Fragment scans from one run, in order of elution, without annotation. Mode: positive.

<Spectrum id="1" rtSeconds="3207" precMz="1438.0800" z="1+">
<mz_values>732.684 706.645 746.697 720.657 731.911 707.624 915.744 889.720 730.682 1379.193</mz_values>
<intensity_values>100 99 16 15 13 8 7 6 5 5</intensity_values>
</Spectrum>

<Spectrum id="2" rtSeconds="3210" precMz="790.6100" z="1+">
<mz_values>605.654 649.595 604.696 184.043 732.684 603.652 731.478 772.733 650.273 773.707</mz_values>
<intensity_values>100 67 14 11 9 8 4 3 2 2</intensity_values>
</Spectrum>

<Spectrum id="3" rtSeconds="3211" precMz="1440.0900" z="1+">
<mz_values>733.662 707.635 732.678 706.650 734.644 708.615 747.659 721.657 720.655 746.699</mz_values>
<intensity_values>100 84 75 73 31 25 14 13 11 9</intensity_values>
</Spectrum>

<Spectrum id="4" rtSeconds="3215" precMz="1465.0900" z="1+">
<mz_values>732.691 733.667 746.687 747.691 915.707 1406.317 916.759 1405.222 758.674 817.752</mz_values>
<intensity_values>100 44 16 7 5 3 3 2 1 1</intensity_values>
</Spectrum>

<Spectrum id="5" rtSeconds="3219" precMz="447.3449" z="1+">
<mz_values>289.081 141.054 307.138 85.081 99.069 431.065 148.961 429.509 167.046 307.798</mz_values>
<intensity_values>100 60 32 11 10 5 5 4 2 1</intensity_values>
</Spectrum>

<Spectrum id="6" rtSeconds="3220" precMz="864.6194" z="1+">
<mz_values>733.710 540.655 732.672 679.693 832.754 702.753 598.656 846.869 522.673 806.706</mz_values>
<intensity_values>100 32 18 10 6 4 4 3 2 2</intensity_values>
</Spectrum>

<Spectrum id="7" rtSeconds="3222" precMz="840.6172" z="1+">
<mz_values>655.666 699.627 654.704 653.762 822.761 781.665 709.662 755.723 808.856 657.542</mz_values>
<intensity_values>100 17 15 13 6 6 3 3 3 3</intensity_values>
</Spectrum>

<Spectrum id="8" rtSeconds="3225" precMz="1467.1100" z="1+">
<mz_values>733.728 734.675 732.765 747.706 735.658 748.711 746.713 916.775 1407.292 917.757</mz_values>
<intensity_values>100 73 58 15 14 12 7 6 5 5</intensity_values>
</Spectrum>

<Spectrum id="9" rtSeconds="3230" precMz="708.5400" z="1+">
<mz_values>184.073 185.077 186.077 125.000 309.278</mz_values>
<intensity_values>100 26 12 2 1</intensity_values>
</Spectrum>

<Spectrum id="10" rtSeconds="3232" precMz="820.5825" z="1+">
<mz_values>183.973 761.515 628.631 627.652 508.482 552.506 637.601 570.466 193.024 802.238</mz_values>
<intensity_values>100 30 15 2 2 2 2 1 1 1</intensity_values>
</Spectrum>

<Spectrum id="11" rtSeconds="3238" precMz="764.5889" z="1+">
<mz_values>184.073 283.262 227.200 95.085 125.000 339.289 121.101 109.101 119.085 105.070</mz_values>
<intensity_values>100 12 11 7 6 6 4 4 4 4</intensity_values>
</Spectrum>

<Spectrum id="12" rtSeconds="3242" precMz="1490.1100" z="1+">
<mz_values>732.668 758.691 757.738 733.666 772.696 746.681 756.697 941.762 1431.263 915.687</mz_values>
<intensity_values>100 98 18 17 14 14 14 7 7 6</intensity_values>
</Spectrum>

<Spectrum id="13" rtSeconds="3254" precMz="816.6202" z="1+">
<mz_values>631.670 757.541 630.707 629.691 184.072 633.612 675.757 799.756 758.705 798.789</mz_values>
<intensity_values>100 29 19 14 10 8 6 5 4 3</intensity_values>
</Spectrum>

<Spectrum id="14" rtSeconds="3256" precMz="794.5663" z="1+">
<mz_values>184.047 735.585 611.652 246.075 653.631 776.818 510.456 734.724 526.583</mz_values>
<intensity_values>100 11 5 5 3 2 2 1 1</intensity_values>
</Spectrum>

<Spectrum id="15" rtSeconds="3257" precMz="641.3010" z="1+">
<mz_values>624.262 267.270 340.046 622.538 249.298 368.452 625.227</mz_values>
<intensity_values>100 55 21 4 3 2 1</intensity_values>
</Spectrum>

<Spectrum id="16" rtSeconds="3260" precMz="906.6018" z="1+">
<mz_values>651.642 888.735 429.163 874.714 355.110 889.761 650.711 637.803 848.908 871.951</mz_values>
<intensity_values>100 35 33 22 21 20 18 11 10 10</intensity_values>
</Spectrum>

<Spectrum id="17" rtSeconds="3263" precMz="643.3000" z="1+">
<mz_values>626.229 267.267 268.270 269.279 342.032 624.570 340.025 341.019 249.278</mz_values>
<intensity_values>100 30 13 11 10 4 4 4 2</intensity_values>
</Spectrum>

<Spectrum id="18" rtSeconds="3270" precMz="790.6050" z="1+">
<mz_values>605.669 732.667 649.632 184.052 606.304 604.803</mz_values>
<intensity_values>100 25 18 4 3 3</intensity_values>
</Spectrum>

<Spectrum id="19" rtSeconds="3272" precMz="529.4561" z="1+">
<mz_values>511.726 510.721 512.569 473.519 220.212 221.252 413.499 217.227 483.545 493.659</mz_values>
<intensity_values>100 29 26 17 14 12 11 10 9 7</intensity_values>
</Spectrum>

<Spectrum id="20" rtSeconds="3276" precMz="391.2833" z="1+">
<mz_values>279.128 149.002 113.066 261.014 166.974 373.424 71.076 251.132 205.228 137.125</mz_values>
<intensity_values>100 81 25 22 18 15 6 2 2 2</intensity_values>
</Spectrum>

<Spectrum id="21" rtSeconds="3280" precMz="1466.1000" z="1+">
<mz_values>733.693 732.715 734.688 747.687 759.728 746.718 707.672 758.693 706.704 916.802</mz_values>
<intensity_values>100 81 27 15 14 12 10 10 9 7</intensity_values>
</Spectrum>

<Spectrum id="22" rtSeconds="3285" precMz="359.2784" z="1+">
<mz_values>247.209 135.052 342.400 303.317 161.142 267.231 129.135 201.220 249.307 173.152</mz_values>
<intensity_values>100 97 31 27 27 26 25 20 18 17</intensity_values>
</Spectrum>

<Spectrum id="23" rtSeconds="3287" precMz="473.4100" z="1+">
<mz_values>361.327 360.389 132.114 134.983 417.373 248.185 247.150 249.163 455.519 136.995</mz_values>
<intensity_values>100 61 30 28 25 23 16 15 13 11</intensity_values>
</Spectrum>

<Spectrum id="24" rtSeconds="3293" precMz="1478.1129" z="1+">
<mz_values>758.701 720.688 772.734 734.711 1419.199 903.736 941.789 746.736 732.665 759.641</mz_values>
<intensity_values>100 89 14 13 7 6 6 5 5 4</intensity_values>
</Spectrum>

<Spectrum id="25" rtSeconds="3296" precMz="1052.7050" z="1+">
<mz_values>269.247 309.278 297.277 281.248 199.133 964.922 667.402 348.966 442.987 724.848</mz_values>
<intensity_values>100 89 17 11 4 3 3 3 3 3</intensity_values>
</Spectrum>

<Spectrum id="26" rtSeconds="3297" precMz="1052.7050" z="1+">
<mz_values>1034.924 309.288 548.732 269.277 1020.913 1035.866 710.610 910.687 889.496 894.862</mz_values>
<intensity_values>100 55 45 42 23 14 12 11 10 9</intensity_values>
</Spectrum>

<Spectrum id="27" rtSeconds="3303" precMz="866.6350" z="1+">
<mz_values>808.734 681.786 848.801 610.697 735.797 611.749 721.590 735.017 725.802 850.025</mz_values>
<intensity_values>100 53 10 6 6 5 5 5 5 4</intensity_values>
</Spectrum>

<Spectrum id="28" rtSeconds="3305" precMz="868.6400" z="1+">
<mz_values>246.088 184.073 233.068 185.076 613.519 234.070 401.774 265.100 104.106 106.885</mz_values>
<intensity_values>100 54 38 6 6 5 4 4 4 4</intensity_values>
</Spectrum>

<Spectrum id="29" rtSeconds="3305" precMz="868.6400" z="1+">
<mz_values>613.612 836.740 683.768 246.149 809.704 850.772 851.846 810.919 627.794 682.825</mz_values>
<intensity_values>100 86 67 64 57 46 38 33 24 21</intensity_values>
</Spectrum>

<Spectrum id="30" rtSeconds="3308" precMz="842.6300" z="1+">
<mz_values>657.693 783.653 656.771 655.704 824.822 659.630 784.768 184.210 701.664 823.963</mz_values>
<intensity_values>100 17 16 8 5 4 4 3 2 2</intensity_values>
</Spectrum>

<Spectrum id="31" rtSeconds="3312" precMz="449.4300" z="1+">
<mz_values>431.529 309.327 323.355 365.419 295.339 281.297 267.326 351.403 239.247 253.247</mz_values>
<intensity_values>100 30 30 30 25 24 22 22 19 19</intensity_values>
</Spectrum>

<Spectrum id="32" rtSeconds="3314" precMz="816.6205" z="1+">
<mz_values>631.749 675.609 758.748 630.680 629.700 757.612 184.059 799.165 676.629 799.853</mz_values>
<intensity_values>100 40 15 10 9 7 6 4 2 2</intensity_values>
</Spectrum>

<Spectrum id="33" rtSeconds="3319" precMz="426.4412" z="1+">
<mz_values>409.352 408.414 259.245 300.340 320.308 370.456 366.382 342.367 391.436 398.451</mz_values>
<intensity_values>100 64 41 17 15 12 9 8 8 7</intensity_values>
</Spectrum>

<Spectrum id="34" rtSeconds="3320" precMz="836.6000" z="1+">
<mz_values>184.033 185.005 651.605 185.997 749.619 678.564 262.034 738.641 818.863 571.530</mz_values>
<intensity_values>100 26 21 9 4 3 3 3 2 2</intensity_values>
</Spectrum>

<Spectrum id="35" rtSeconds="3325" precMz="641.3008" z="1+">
<mz_values>624.196 267.245 585.488 584.489 309.325 622.718 340.041 594.522 583.440 529.525</mz_values>
<intensity_values>100 44 31 25 16 14 14 4 3 3</intensity_values>
</Spectrum>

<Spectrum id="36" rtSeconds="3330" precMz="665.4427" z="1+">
<mz_values>184.073 309.278 497.273 371.050 553.345 496.267 185.076 648.549 296.321 277.038</mz_values>
<intensity_values>100 15 15 12 11 11 9 7 6 6</intensity_values>
</Spectrum>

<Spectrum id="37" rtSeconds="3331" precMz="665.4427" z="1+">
<mz_values>609.483 647.611 608.485 630.692 648.679 607.735 646.731 184.100 605.514 553.462</mz_values>
<intensity_values>100 65 36 28 25 24 20 20 13 10</intensity_values>
</Spectrum>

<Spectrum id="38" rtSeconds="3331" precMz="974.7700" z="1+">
<mz_values>495.265 551.327 439.202 309.279 310.282 368.389 281.247 607.394 383.141 282.250</mz_values>
<intensity_values>100 52 41 7 7 6 6 5 4 4</intensity_values>
</Spectrum>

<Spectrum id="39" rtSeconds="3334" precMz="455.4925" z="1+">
<mz_values>395.407 114.091 337.365 353.397 399.135 425.454 355.374 203.142 187.143 115.095</mz_values>
<intensity_values>100 45 38 26 20 12 11 11 10 9</intensity_values>
</Spectrum>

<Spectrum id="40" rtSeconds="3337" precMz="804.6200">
<mz_values>184.073 621.483 146.981 179.982 599.502 125.000 193.036 745.479 313.272 489.242</mz_values>
<intensity_values>100 23 15 5 5 4 3 3 2 1</intensity_values>
</Spectrum>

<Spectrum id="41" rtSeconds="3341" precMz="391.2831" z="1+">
<mz_values>279.135 149.037 113.075 261.023 167.064 373.437 289.318 251.258 209.237 123.124</mz_values>
<intensity_values>100 89 24 22 22 18 2 2 2 2</intensity_values>
</Spectrum>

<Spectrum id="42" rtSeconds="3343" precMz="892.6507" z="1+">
<mz_values>874.764 761.804 707.848 747.778 860.846 834.720 637.720 760.696 568.652 549.769</mz_values>
<intensity_values>100 51 49 39 27 25 25 18 13 11</intensity_values>
</Spectrum>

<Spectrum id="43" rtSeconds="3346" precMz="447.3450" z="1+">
<mz_values>289.228 141.131 307.252 99.115 429.512 431.211 149.029 306.235 167.123</mz_values>
<intensity_values>100 58 31 12 11 6 6 1 1</intensity_values>
</Spectrum>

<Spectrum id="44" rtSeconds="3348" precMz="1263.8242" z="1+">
<mz_values>972.964 971.887 970.843 1246.047 613.755 793.058 1024.933 633.041 946.711 1035.087</mz_values>
<intensity_values>100 78 66 54 47 41 39 32 32 30</intensity_values>
</Spectrum>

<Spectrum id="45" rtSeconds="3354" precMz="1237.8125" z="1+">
<mz_values>945.177 930.125 586.785 1186.125 1205.997 605.913 931.048 830.847 767.004 1201.882</mz_values>
<intensity_values>100 94 55 54 51 46 43 40 39 37</intensity_values>
</Spectrum>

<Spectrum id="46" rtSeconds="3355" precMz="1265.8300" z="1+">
<mz_values>309.236 310.256 1248.060 784.847 354.436 476.339 517.423 622.432 959.868 1197.905</mz_values>
<intensity_values>100 26 15 13 8 7 7 6 6 6</intensity_values>
</Spectrum>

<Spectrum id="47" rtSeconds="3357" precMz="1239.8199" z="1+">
<mz_values>1222.082 1204.105 633.470 1208.132 580.587 1057.232 1189.732 807.275 1167.063 975.739</mz_values>
<intensity_values>100 67 64 53 46 46 45 40 39 35</intensity_values>
</Spectrum>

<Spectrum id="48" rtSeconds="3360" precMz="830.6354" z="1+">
<mz_values>146.981 647.500 184.073 246.088 625.517 247.092 95.085 341.304 125.000 109.101</mz_values>
<intensity_values>100 48 46 15 11 8 6 5 4 3</intensity_values>
</Spectrum>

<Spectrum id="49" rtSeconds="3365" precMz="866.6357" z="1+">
<mz_values>681.668 611.598 610.703 848.901 808.766 479.475 506.417 735.781 505.458 478.294</mz_values>
<intensity_values>100 77 31 21 17 16 15 14 11 10</intensity_values>
</Spectrum>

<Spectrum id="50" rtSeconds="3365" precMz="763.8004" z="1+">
<mz_values>184.073 382.403 185.077 186.077 388.291 578.521 124.999 623.500 387.288 164.008</mz_values>
<intensity_values>100 40 17 6 4 2 2 2 2 2</intensity_values>
</Spectrum>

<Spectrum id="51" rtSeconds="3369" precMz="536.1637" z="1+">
<mz_values>299.061 281.051 149.045 415.036 344.975 359.028 167.055 223.063 221.084 341.017</mz_values>
<intensity_values>100 60 51 47 22 16 15 11 11 8</intensity_values>
</Spectrum>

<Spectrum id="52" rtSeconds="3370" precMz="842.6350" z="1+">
<mz_values>657.727 701.767 783.539 824.851 784.807 810.795 576.693 656.717 655.886 659.584</mz_values>
<intensity_values>100 73 29 16 13 10 10 9 7 5</intensity_values>
</Spectrum>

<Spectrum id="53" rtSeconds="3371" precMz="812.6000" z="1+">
<mz_values>184.077 185.066 627.647 753.627 186.062 725.608 605.675 208.027 714.782 629.680</mz_values>
<intensity_values>100 28 21 15 10 8 7 6 5 2</intensity_values>
</Spectrum>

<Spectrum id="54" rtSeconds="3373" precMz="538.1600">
<mz_values>417.034 301.058 299.061 149.044 283.048 281.050 300.061 505.104 282.051 361.025</mz_values>
<intensity_values>100 98 78 65 59 50 37 28 25 20</intensity_values>
</Spectrum>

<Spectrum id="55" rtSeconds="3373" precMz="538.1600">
<mz_values>521.125 505.176 283.046 281.033 521.766 282.010 504.300 519.582</mz_values>
<intensity_values>100 36 10 7 4 4 2 2</intensity_values>
</Spectrum>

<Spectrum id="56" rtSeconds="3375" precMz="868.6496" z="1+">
<mz_values>307.267 683.741 809.679 810.790 850.720 613.683 627.679 851.722 808.694 727.766</mz_values>
<intensity_values>100 52 38 34 34 27 19 19 18 18</intensity_values>
</Spectrum>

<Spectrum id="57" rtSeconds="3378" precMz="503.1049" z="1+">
<mz_values>149.044 299.061 281.050 344.975 415.035 167.055 359.028 221.084 239.094 341.017</mz_values>
<intensity_values>100 84 53 45 45 27 22 21 12 11</intensity_values>
</Spectrum>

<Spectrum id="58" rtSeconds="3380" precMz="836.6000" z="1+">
<mz_values>184.026 651.633 185.008 186.033 311.385 777.614 227.221 818.664 749.646 776.857</mz_values>
<intensity_values>100 84 27 10 9 8 5 5 3 3</intensity_values>
</Spectrum>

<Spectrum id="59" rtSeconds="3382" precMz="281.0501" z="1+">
<mz_values>263.235 207.139 206.160 245.302 235.287 191.947 151.084 168.197 205.132 221.267</mz_values>
<intensity_values>100 84 68 50 30 19 16 13 11 11</intensity_values>
</Spectrum>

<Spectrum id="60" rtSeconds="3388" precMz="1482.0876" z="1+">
<mz_values>735.673 747.708 748.665 736.694 746.718 734.663 749.697 750.754 737.706 761.695</mz_values>
<intensity_values>100 81 61 55 52 47 21 13 12 12</intensity_values>
</Spectrum>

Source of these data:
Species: Homo sapiens
MS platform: LTQ Orbitrap Velos
Preparation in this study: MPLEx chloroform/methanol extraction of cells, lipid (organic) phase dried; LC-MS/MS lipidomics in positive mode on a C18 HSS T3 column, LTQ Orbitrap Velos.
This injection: treatment: icMERS-CoV infection; method: lipidomics LC-MS/MS, HSST3 column, positive mode; time: 36 h; material: primary lung fibroblasts
Title: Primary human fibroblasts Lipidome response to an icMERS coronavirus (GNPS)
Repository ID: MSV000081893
